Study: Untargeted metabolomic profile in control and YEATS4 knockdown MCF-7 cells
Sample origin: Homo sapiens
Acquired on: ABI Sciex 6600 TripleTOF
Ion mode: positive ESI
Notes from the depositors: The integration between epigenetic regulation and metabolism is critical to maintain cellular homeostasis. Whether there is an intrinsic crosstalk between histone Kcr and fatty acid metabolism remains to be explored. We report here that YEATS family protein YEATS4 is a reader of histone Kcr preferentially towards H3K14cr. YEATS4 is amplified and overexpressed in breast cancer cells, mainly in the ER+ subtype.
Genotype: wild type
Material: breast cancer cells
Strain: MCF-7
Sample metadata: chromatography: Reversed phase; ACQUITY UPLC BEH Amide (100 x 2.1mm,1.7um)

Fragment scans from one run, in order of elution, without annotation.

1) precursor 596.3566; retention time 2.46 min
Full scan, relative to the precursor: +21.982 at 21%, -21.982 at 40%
101.967 | 20; 184.085 | 100; 269.806 | 20;
280.991 | 20; 292.085 | 20; 292.746 | 20;
294.266 | 20; 320.785 | 20; 337.409 | 20;
352.083 | 20; 352.899 | 20; 437.268 | 17;
438.147 | 17; 441.513 | 17; 442.538 | 17;
468.964 | 20; 477.211 | 20; 496.479 | 20;
530.813 | 20; 537.234 | 20; 556.701 | 20;
581.628 | 20

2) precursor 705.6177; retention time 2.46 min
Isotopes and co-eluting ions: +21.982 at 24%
86.099 | 2; 184.077 | 100; 185.084 | 3;
705.620 | 17

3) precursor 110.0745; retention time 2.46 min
40.940 | 29; 43.046 | 29; 43.978 | 29;
49.945 | 29; 53.037 | 29; 54.951 | 29;
56.052 | 100; 56.995 | 29; 61.944 | 29;
63.006 | 29; 64.030 | 29; 66.035 | 67;
67.044 | 67; 67.883 | 29; 67.986 | 29;
68.098 | 29; 73.053 | 29; 81.046 | 67;
82.053 | 100; 83.065 | 100; 93.051 | 67;
110.076 | 33

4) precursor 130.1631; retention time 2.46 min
40.035 | 4; 41.040 | 100; 43.006 | 5;
47.010 | 4; 49.985 | 4; 51.023 | 10;
53.042 | 10; 55.053 | 5; 56.050 | 15;
57.071 | 73; 60.054 | 5; 70.067 | 10;
72.057 | 5; 74.100 | 5; 77.040 | 79;
82.054 | 10; 83.014 | 5; 84.046 | 15;
102.048 | 10; 103.058 | 63; 105.046 | 10;
128.054 | 10

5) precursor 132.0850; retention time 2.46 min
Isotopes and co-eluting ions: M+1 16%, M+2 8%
41.040 | 32; 42.037 | 16; 43.055 | 32;
44.051 | 81; 51.020 | 16; 56.052 | 16;
58.065 | 16; 58.995 | 32; 62.931 | 100;
68.053 | 16; 69.071 | 49; 73.026 | 16;
74.079 | 16; 77.042 | 32; 86.014 | 16;
103.060 | 16; 105.033 | 16; 111.040 | 16;
115.059 | 49; 117.067 | 32; 130.069 | 32;
132.087 | 16

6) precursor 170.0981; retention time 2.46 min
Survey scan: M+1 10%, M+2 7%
56.051 | 4; 81.045 | 3; 82.054 | 4;
83.063 | 43; 93.047 | 29; 110.075 | 100

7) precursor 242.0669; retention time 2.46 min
56.052 | 2; 69.052 | 2; 70.068 | 2;
81.070 | 2; 83.062 | 7; 93.045 | 5;
94.112 | 2; 95.088 | 2; 98.980 | 5;
99.966 | 2; 101.953 | 2; 110.070 | 15;
112.052 | 2; 118.074 | 7; 119.079 | 5;
120.081 | 2; 121.046 | 2; 141.013 | 2;
142.160 | 2; 144.874 | 2; 154.046 | 100;
156.074 | 2

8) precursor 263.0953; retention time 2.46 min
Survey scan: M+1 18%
58.998 | 8; 68.050 | 8; 74.004 | 6;
86.008 | 100; 86.994 | 6; 100.028 | 14;
105.000 | 6; 115.056 | 6; 117.062 | 6;
118.069 | 11; 119.078 | 6; 130.069 | 48;
132.014 | 100; 136.069 | 11; 143.078 | 11;
144.082 | 8; 158.091 | 30; 159.093 | 17;
173.038 | 11; 174.042 | 88; 176.057 | 14;
263.094 | 8

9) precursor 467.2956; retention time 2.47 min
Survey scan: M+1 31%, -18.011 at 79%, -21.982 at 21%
58.998 | 16; 61.902 | 16; 69.073 | 16;
71.088 | 16; 85.030 | 16; 93.982 | 16;
100.006 | 16; 108.071 | 16; 125.109 | 16;
130.056 | 16; 130.897 | 16; 132.012 | 49;
136.067 | 49; 138.840 | 16; 140.908 | 16;
155.017 | 65; 158.086 | 16; 161.854 | 16;
164.190 | 16; 170.800 | 16; 313.283 | 100;
438.273 | 32

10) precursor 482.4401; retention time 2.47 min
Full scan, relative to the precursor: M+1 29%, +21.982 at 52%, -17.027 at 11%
60.082 | 7; 67.035 | 7; 71.084 | 7;
85.030 | 28; 97.105 | 7; 99.088 | 7;
123.119 | 7; 136.069 | 7; 170.064 | 7;
177.165 | 7; 184.077 | 7; 189.113 | 7;
282.087 | 7; 311.279 | 14; 313.281 | 7;
321.331 | 7; 330.858 | 7; 341.287 | 21;
352.234 | 7; 353.268 | 14; 423.281 | 14;
482.445 | 100

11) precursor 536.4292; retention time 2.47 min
73.048 | 9; 85.081 | 3; 86.095 | 3;
103.886 | 3; 104.108 | 12; 126.932 | 3;
136.067 | 12; 147.068 | 31; 149.051 | 3;
184.081 | 9; 221.090 | 15; 223.080 | 6;
240.108 | 6; 281.061 | 100; 299.073 | 6;
326.979 | 18; 341.035 | 15; 415.055 | 32;
482.445 | 6; 503.134 | 15; 534.764 | 6;
536.433 | 95

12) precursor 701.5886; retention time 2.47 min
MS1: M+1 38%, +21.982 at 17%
104.111 | 2; 184.079 | 100; 536.430 | 5;
701.590 | 21

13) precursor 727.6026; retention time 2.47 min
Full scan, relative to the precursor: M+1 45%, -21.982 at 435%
70.934 | 4; 86.096 | 4; 89.065 | 4;
98.962 | 4; 146.979 | 4; 162.188 | 4;
184.077 | 46; 197.230 | 4; 292.903 | 4;
303.021 | 4; 358.978 | 4; 363.262 | 4;
419.067 | 4; 429.346 | 4; 440.843 | 4;
468.541 | 8; 491.532 | 4; 544.532 | 8;
574.855 | 8; 668.534 | 24; 701.575 | 28;
727.605 | 100

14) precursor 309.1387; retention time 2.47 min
55.058 | 5; 58.995 | 10; 69.075 | 10;
74.010 | 5; 87.030 | 15; 91.056 | 10;
92.048 | 5; 94.029 | 5; 100.044 | 10;
102.042 | 10; 115.024 | 5; 117.065 | 5;
119.038 | 5; 123.081 | 5; 128.054 | 42;
136.065 | 100; 146.069 | 5; 153.069 | 5;
159.091 | 5; 174.064 | 43; 177.120 | 10;
178.088 | 5

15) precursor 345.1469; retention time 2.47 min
83.089 | 8; 93.074 | 4; 98.985 | 4;
113.001 | 4; 115.020 | 4; 116.027 | 4;
119.036 | 4; 120.057 | 4; 128.064 | 4;
136.065 | 100; 147.034 | 4; 151.067 | 4;
158.077 | 4; 174.996 | 4; 210.086 | 30;
216.023 | 4; 224.213 | 4; 225.171 | 4;
230.099 | 4; 241.241 | 4; 265.179 | 8;
282.196 | 8

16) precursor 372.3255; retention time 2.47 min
60.082 | 12; 85.030 | 100; 109.104 | 2;
144.105 | 4; 211.214 | 2; 229.221 | 2;
313.251 | 7; 372.320 | 21

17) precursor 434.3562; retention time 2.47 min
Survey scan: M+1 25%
55.056 | 1; 60.083 | 8; 69.071 | 1;
71.075 | 1; 83.089 | 1; 85.030 | 2;
86.098 | 19; 98.986 | 1; 104.111 | 1;
125.003 | 18; 136.065 | 1; 166.067 | 2;
184.079 | 20; 372.329 | 2; 434.357 | 100

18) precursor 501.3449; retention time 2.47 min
86.098 | 6; 122.076 | 100; 124.999 | 7;
184.087 | 4; 380.278 | 23; 434.357 | 67

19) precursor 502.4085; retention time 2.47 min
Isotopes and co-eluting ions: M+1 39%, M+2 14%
56.946 | 2; 60.082 | 7; 67.063 | 2;
72.918 | 2; 81.070 | 7; 85.032 | 22;
91.058 | 4; 93.076 | 2; 95.086 | 7;
105.069 | 2; 109.099 | 4; 119.088 | 4;
122.076 | 43; 123.078 | 7; 135.123 | 4;
136.064 | 4; 144.102 | 4; 203.196 | 4;
313.281 | 7; 380.281 | 4; 381.274 | 11;
502.409 | 100

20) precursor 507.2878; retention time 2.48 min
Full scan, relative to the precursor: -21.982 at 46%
104.114 | 40; 105.105 | 20; 136.077 | 20;
160.908 | 20; 176.998 | 40; 184.070 | 20;
194.996 | 20; 258.046 | 20; 279.205 | 20;
313.281 | 40; 316.740 | 20; 329.962 | 17;
342.069 | 20; 343.180 | 20; 381.274 | 20;
386.406 | 20; 415.247 | 20; 443.233 | 20;
465.859 | 20; 489.269 | 20; 502.409 | 100;
507.288 | 100

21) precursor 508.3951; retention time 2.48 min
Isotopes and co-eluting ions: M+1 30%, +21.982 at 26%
86.098 | 4; 104.109 | 23; 117.063 | 1;
125.010 | 1; 136.062 | 3; 181.034 | 6;
184.081 | 11; 191.148 | 1; 195.008 | 3;
240.103 | 6; 266.038 | 1; 289.775 | 1;
298.186 | 1; 317.083 | 1; 367.334 | 1;
428.993 | 1; 452.085 | 1; 466.326 | 1;
490.090 | 1; 490.277 | 1; 506.842 | 3;
508.399 | 100

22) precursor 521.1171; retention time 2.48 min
136.065 | 100; 508.399 | 5

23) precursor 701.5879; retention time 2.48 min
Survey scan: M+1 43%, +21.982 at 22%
136.064 | 7; 184.079 | 100; 683.564 | 2;
701.586 | 22

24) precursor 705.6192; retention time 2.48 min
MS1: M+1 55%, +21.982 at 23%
86.099 | 3; 184.079 | 100; 185.086 | 7;
186.087 | 2; 703.601 | 12; 705.612 | 17

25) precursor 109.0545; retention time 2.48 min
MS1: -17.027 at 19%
40.951 | 29; 42.994 | 29; 44.013 | 29;
47.994 | 29; 49.975 | 29; 50.078 | 29;
54.075 | 29; 55.030 | 29; 59.019 | 29;
61.927 | 29; 65.041 | 29; 66.882 | 29;
69.094 | 29; 73.031 | 29; 76.886 | 29;
79.025 | 29; 81.048 | 100; 82.039 | 33;
82.900 | 29; 85.931 | 29; 87.119 | 29;
92.040 | 33

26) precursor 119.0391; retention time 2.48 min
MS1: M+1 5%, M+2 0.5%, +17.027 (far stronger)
40.022 | 8; 41.040 | 8; 42.034 | 24;
42.999 | 8; 44.018 | 7; 44.902 | 7;
46.025 | 7; 46.974 | 7; 47.991 | 7;
53.015 | 8; 53.999 | 8; 55.053 | 8;
56.060 | 7; 58.065 | 7; 59.052 | 24;
60.039 | 8; 65.015 | 100; 67.030 | 24;
77.018 | 16; 91.054 | 8; 92.027 | 96;
119.041 | 50

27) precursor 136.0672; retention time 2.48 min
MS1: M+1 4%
65.016 | 3; 67.031 | 4; 92.027 | 16;
94.044 | 7; 109.055 | 3; 119.039 | 100;
136.067 | 35

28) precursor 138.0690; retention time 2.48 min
65.015 | 3; 67.031 | 4; 92.027 | 11;
94.044 | 4; 109.055 | 3; 119.041 | 100;
121.044 | 2; 136.067 | 28

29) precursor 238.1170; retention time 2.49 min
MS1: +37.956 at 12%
57.073 | 2; 59.053 | 2; 103.055 | 9;
107.058 | 3; 120.083 | 100; 125.083 | 2;
126.061 | 2; 131.053 | 3; 166.096 | 2

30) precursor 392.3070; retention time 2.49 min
44.051 | 100; 57.070 | 30; 85.030 | 30;
86.101 | 15; 105.057 | 15; 120.081 | 97;
125.072 | 15; 136.070 | 45; 137.003 | 15;
142.006 | 15; 149.031 | 30; 150.036 | 15;
197.224 | 15; 218.006 | 15; 221.197 | 15;
226.003 | 15; 285.929 | 15; 314.949 | 15;
315.798 | 15; 353.763 | 15; 360.047 | 15;
372.280 | 30

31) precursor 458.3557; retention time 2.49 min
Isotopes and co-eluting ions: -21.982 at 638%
44.048 | 7; 56.928 | 7; 71.067 | 7;
86.098 | 44; 97.932 | 7; 130.931 | 7;
136.067 | 21; 142.826 | 7; 146.986 | 14;
151.154 | 7; 174.066 | 7; 184.085 | 14;
200.049 | 7; 226.096 | 7; 275.741 | 7;
291.142 | 7; 298.830 | 7; 305.033 | 7;
312.920 | 7; 323.186 | 7; 332.084 | 7;
399.274 | 100

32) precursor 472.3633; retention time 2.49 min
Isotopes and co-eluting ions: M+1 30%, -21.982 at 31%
60.083 | 13; 79.058 | 6; 81.073 | 6;
85.030 | 19; 86.099 | 6; 93.072 | 9;
95.090 | 13; 105.077 | 6; 107.092 | 6;
109.024 | 6; 119.088 | 6; 121.104 | 6;
131.090 | 6; 133.103 | 9; 136.069 | 9;
144.110 | 6; 145.106 | 6; 147.124 | 6;
149.139 | 6; 399.266 | 9; 458.355 | 9;
472.361 | 100

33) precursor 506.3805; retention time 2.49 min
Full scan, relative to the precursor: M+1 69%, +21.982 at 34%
60.083 | 4; 86.096 | 4; 104.112 | 20;
125.006 | 8; 131.838 | 4; 136.070 | 8;
155.879 | 4; 176.978 | 4; 181.034 | 12;
195.004 | 4; 222.080 | 4; 232.836 | 4;
280.762 | 4; 287.042 | 4; 303.160 | 4;
329.166 | 4; 333.142 | 4; 334.311 | 4;
387.149 | 4; 408.112 | 4; 472.364 | 20;
506.380 | 100

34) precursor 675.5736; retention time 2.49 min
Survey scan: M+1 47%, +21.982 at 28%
86.103 | 4; 88.078 | 4; 104.108 | 4;
184.081 | 100; 220.764 | 4; 258.005 | 4;
283.908 | 4; 322.335 | 4; 333.330 | 4;
358.209 | 4; 403.933 | 4; 416.826 | 3;
492.844 | 4; 503.604 | 4; 506.380 | 18;
525.574 | 4; 544.755 | 4; 585.433 | 4;
613.467 | 4; 615.328 | 4; 616.287 | 4;
657.559 | 7

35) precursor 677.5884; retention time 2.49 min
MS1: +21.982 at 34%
184.079 | 100; 677.595 | 17

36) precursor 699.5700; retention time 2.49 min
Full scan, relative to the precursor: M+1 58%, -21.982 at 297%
59.965 | 6; 63.935 | 6; 86.096 | 6;
108.147 | 6; 125.008 | 6; 147.069 | 6;
148.959 | 6; 184.079 | 46; 219.199 | 6;
286.697 | 6; 292.001 | 6; 297.747 | 6;
329.709 | 6; 343.748 | 6; 349.102 | 6;
351.153 | 6; 359.386 | 6; 516.493 | 12;
573.441 | 12; 640.502 | 35; 677.591 | 17;
699.570 | 100

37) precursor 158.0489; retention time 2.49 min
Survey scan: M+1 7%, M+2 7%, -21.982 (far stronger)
43.034 | 4; 49.895 | 4; 53.075 | 4;
54.985 | 4; 57.049 | 4; 58.995 | 4;
63.985 | 4; 67.029 | 4; 69.047 | 4;
69.943 | 4; 70.073 | 4; 71.058 | 4;
71.946 | 4; 72.081 | 9; 77.040 | 17;
98.978 | 9; 103.055 | 22; 128.054 | 9;
129.068 | 4; 130.072 | 100; 142.070 | 4;
143.078 | 4

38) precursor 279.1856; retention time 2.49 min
41.040 | 3; 57.070 | 12; 120.087 | 11;
121.029 | 2; 149.029 | 100; 201.052 | 6

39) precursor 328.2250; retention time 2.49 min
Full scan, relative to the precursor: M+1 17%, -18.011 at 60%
57.073 | 17; 71.054 | 8; 71.900 | 8;
89.061 | 17; 98.985 | 25; 107.086 | 17;
120.084 | 25; 123.091 | 8; 136.069 | 25;
138.066 | 17; 149.026 | 100; 152.079 | 17;
167.111 | 17; 180.072 | 25; 184.138 | 17;
194.126 | 17; 201.050 | 25; 208.138 | 17;
236.133 | 17; 254.153 | 25; 279.111 | 17;
310.211 | 25

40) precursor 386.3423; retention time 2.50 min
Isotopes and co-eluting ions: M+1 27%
57.072 | 2; 60.085 | 10; 69.076 | 2;
81.070 | 4; 85.032 | 100; 111.118 | 2;
136.069 | 18; 137.133 | 2; 144.104 | 3;
148.828 | 2; 207.220 | 2; 225.218 | 3;
327.266 | 13; 386.342 | 30

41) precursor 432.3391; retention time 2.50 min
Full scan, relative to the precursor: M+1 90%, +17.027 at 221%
60.085 | 15; 65.054 | 7; 85.035 | 22;
86.098 | 22; 89.063 | 7; 95.088 | 15;
125.003 | 29; 133.088 | 7; 136.070 | 29;
184.085 | 29; 207.783 | 7; 225.226 | 7;
263.100 | 6; 280.795 | 7; 295.182 | 7;
327.276 | 7; 334.002 | 7; 386.133 | 7;
386.348 | 36; 387.202 | 7; 415.267 | 7;
432.342 | 100

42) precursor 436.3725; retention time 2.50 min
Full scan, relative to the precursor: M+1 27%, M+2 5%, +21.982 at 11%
60.082 | 7; 71.077 | 1; 86.100 | 14;
98.989 | 1; 125.003 | 22; 166.070 | 2;
184.079 | 16; 185.086 | 1; 186.081 | 1;
432.356 | 1; 436.372 | 100

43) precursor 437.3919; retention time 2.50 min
40.044 | 4; 60.081 | 17; 71.077 | 4;
72.080 | 4; 86.100 | 43; 87.101 | 21;
108.090 | 4; 125.002 | 78; 126.009 | 4;
136.036 | 4; 166.068 | 8; 167.071 | 8;
184.079 | 100; 185.084 | 13; 190.139 | 4;
228.012 | 4; 233.978 | 4; 235.897 | 4;
266.095 | 4; 277.133 | 4; 424.719 | 4;
435.037 | 4

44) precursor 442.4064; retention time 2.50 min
55.904 | 14; 60.082 | 27; 81.068 | 14;
85.030 | 96; 86.099 | 27; 125.011 | 14;
126.901 | 14; 127.008 | 27; 136.062 | 27;
209.059 | 14; 224.865 | 14; 236.156 | 14;
308.916 | 14; 326.227 | 14; 357.104 | 14;
364.858 | 14; 370.858 | 14; 383.324 | 27;
390.131 | 14; 399.274 | 27; 402.110 | 14;
437.371 | 100

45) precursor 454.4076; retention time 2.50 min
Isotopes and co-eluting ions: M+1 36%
60.082 | 11; 85.030 | 86; 136.064 | 2;
144.109 | 5; 181.170 | 2; 241.154 | 2;
275.283 | 2; 283.200 | 2; 293.292 | 4;
297.214 | 3; 323.264 | 3; 339.268 | 2;
395.330 | 7; 436.357 | 4; 442.396 | 3;
454.404 | 100

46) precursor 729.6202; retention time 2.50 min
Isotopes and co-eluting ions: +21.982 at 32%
85.033 | 2; 86.096 | 5; 136.065 | 2;
184.079 | 100; 246.928 | 2; 251.797 | 2;
454.401 | 8; 669.476 | 2; 670.469 | 5;
711.613 | 2

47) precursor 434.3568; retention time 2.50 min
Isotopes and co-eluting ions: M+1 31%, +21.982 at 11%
57.071 | 1; 60.080 | 4; 85.031 | 1;
86.097 | 14; 97.102 | 1; 125.002 | 15;
166.070 | 1; 184.077 | 15; 398.339 | 4;
434.360 | 100

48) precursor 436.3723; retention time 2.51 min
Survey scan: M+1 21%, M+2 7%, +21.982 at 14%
60.082 | 6; 61.087 | 1; 71.076 | 1;
86.099 | 27; 98.987 | 1; 104.108 | 1;
125.003 | 24; 136.067 | 1; 166.068 | 2;
173.145 | 1; 184.079 | 24; 398.951 | 1;
434.357 | 24; 436.374 | 100

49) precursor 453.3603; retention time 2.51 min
60.083 | 5; 80.922 | 2; 83.090 | 2;
85.026 | 7; 86.097 | 7; 114.102 | 5;
125.003 | 7; 127.905 | 2; 130.096 | 2;
136.064 | 7; 137.062 | 2; 163.115 | 2;
166.068 | 2; 184.085 | 7; 202.841 | 2;
209.173 | 5; 227.196 | 2; 322.256 | 12;
340.288 | 5; 435.344 | 30; 436.368 | 100;
453.361 | 45

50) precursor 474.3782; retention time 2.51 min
52.970 | 6; 60.085 | 11; 69.073 | 6;
79.053 | 11; 81.072 | 6; 85.033 | 23;
86.096 | 6; 91.052 | 6; 93.072 | 6;
105.074 | 6; 107.087 | 11; 109.106 | 6;
114.896 | 6; 119.088 | 11; 121.092 | 6;
135.124 | 11; 136.062 | 76; 146.064 | 6;
159.121 | 11; 161.963 | 6; 453.367 | 11;
474.375 | 100

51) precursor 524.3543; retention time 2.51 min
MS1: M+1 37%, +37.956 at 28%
57.979 | 4; 85.034 | 2; 95.987 | 2;
99.070 | 2; 136.069 | 4; 184.077 | 100;
184.996 | 2; 185.813 | 2; 192.081 | 2;
193.865 | 2; 196.203 | 2; 198.252 | 2;
226.172 | 2; 237.112 | 2; 256.216 | 2;
286.114 | 4; 341.276 | 4; 343.169 | 2;
345.132 | 2; 381.957 | 2; 474.360 | 4;
524.350 | 7

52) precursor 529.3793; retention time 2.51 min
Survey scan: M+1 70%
81.045 | 3; 122.074 | 100; 136.065 | 4;
385.260 | 3; 408.305 | 27; 470.289 | 3

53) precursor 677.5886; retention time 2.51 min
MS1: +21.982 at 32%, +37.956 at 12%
122.070 | 5; 125.005 | 3; 184.079 | 100;
185.082 | 3; 186.083 | 5; 408.311 | 5;
677.579 | 16

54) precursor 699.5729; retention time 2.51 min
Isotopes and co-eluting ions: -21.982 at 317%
44.907 | 6; 86.101 | 6; 158.149 | 6;
184.081 | 72; 187.210 | 6; 221.981 | 6;
282.805 | 6; 295.100 | 6; 377.032 | 6;
397.266 | 6; 413.247 | 6; 419.864 | 5;
443.895 | 6; 447.280 | 6; 451.176 | 11;
516.492 | 11; 548.402 | 6; 640.491 | 37;
642.481 | 6; 677.408 | 6; 677.601 | 17;
699.565 | 100

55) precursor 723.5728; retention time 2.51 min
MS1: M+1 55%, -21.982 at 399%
86.100 | 5; 184.091 | 2; 187.087 | 2;
247.135 | 2; 260.912 | 5; 358.387 | 2;
365.322 | 2; 382.089 | 2; 426.160 | 2;
443.321 | 2; 457.302 | 2; 471.478 | 2;
478.009 | 2; 484.846 | 2; 540.509 | 7;
542.602 | 2; 578.185 | 2; 585.630 | 2;
640.498 | 7; 664.492 | 40; 699.573 | 9;
723.568 | 100

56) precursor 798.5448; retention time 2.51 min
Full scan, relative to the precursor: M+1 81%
136.065 | 100; 184.081 | 5; 390.086 | 3;
540.509 | 3; 607.418 | 3; 617.253 | 3;
663.474 | 3; 664.503 | 14; 723.561 | 19;
739.502 | 3; 740.561 | 3; 798.551 | 25

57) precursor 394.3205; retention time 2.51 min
44.051 | 50; 51.058 | 50; 52.037 | 50;
65.052 | 50; 77.107 | 50; 80.037 | 50;
81.065 | 50; 85.033 | 100; 96.929 | 50;
98.983 | 50; 110.076 | 50; 135.118 | 50;
144.102 | 50; 156.081 | 100; 162.206 | 50;
209.870 | 50; 215.096 | 50; 240.905 | 50;
241.732 | 50; 242.032 | 50; 243.951 | 100;
377.285 | 100

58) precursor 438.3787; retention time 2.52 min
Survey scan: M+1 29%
44.049 | 6; 83.086 | 6; 85.039 | 6;
86.100 | 23; 96.930 | 6; 105.101 | 6;
125.005 | 11; 128.835 | 6; 131.991 | 6;
136.067 | 6; 144.083 | 6; 178.961 | 11;
184.083 | 11; 185.089 | 6; 186.100 | 11;
204.239 | 6; 207.052 | 6; 219.269 | 6;
248.292 | 6; 303.030 | 6; 379.292 | 6;
438.379 | 100

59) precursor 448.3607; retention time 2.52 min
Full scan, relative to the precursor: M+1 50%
55.055 | 3; 60.083 | 12; 67.055 | 3;
69.070 | 3; 79.063 | 3; 81.072 | 4;
83.090 | 4; 85.029 | 36; 86.095 | 11;
93.070 | 5; 95.089 | 5; 97.103 | 3;
119.091 | 5; 121.106 | 7; 125.002 | 9;
136.065 | 4; 149.135 | 5; 163.151 | 4;
184.075 | 7; 389.278 | 6; 438.376 | 5;
448.363 | 100

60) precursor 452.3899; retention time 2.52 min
60.080 | 6; 81.069 | 6; 83.088 | 6;
85.030 | 35; 119.042 | 3; 123.118 | 3;
135.118 | 3; 136.067 | 100; 138.170 | 3;
140.874 | 3; 144.105 | 3; 145.102 | 3;
147.085 | 9; 149.128 | 3; 150.893 | 3;
151.122 | 3; 157.055 | 6; 167.871 | 3;
283.202 | 6; 291.279 | 6; 448.360 | 29;
452.386 | 60

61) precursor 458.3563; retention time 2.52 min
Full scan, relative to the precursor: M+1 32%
85.031 | 5; 86.096 | 16; 124.998 | 5;
136.062 | 19; 138.180 | 2; 146.987 | 12;
147.141 | 2; 150.063 | 2; 152.138 | 2;
176.143 | 2; 179.106 | 2; 184.077 | 5;
186.204 | 2; 197.123 | 2; 208.949 | 2;
214.841 | 2; 228.800 | 2; 254.150 | 5;
275.887 | 2; 399.277 | 100; 452.395 | 5;
458.351 | 34

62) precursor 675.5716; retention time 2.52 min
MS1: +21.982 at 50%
184.081 | 100; 675.573 | 15

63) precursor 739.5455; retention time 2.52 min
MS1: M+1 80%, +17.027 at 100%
86.101 | 5; 136.067 | 2; 147.030 | 2;
155.976 | 2; 161.168 | 2; 162.964 | 5;
184.079 | 16; 224.095 | 2; 227.883 | 2;
228.044 | 2; 246.281 | 2; 248.984 | 2;
273.879 | 2; 287.825 | 5; 382.740 | 5;
556.488 | 5; 597.714 | 5; 598.522 | 7;
675.580 | 11; 680.484 | 35; 681.841 | 5;
739.544 | 100
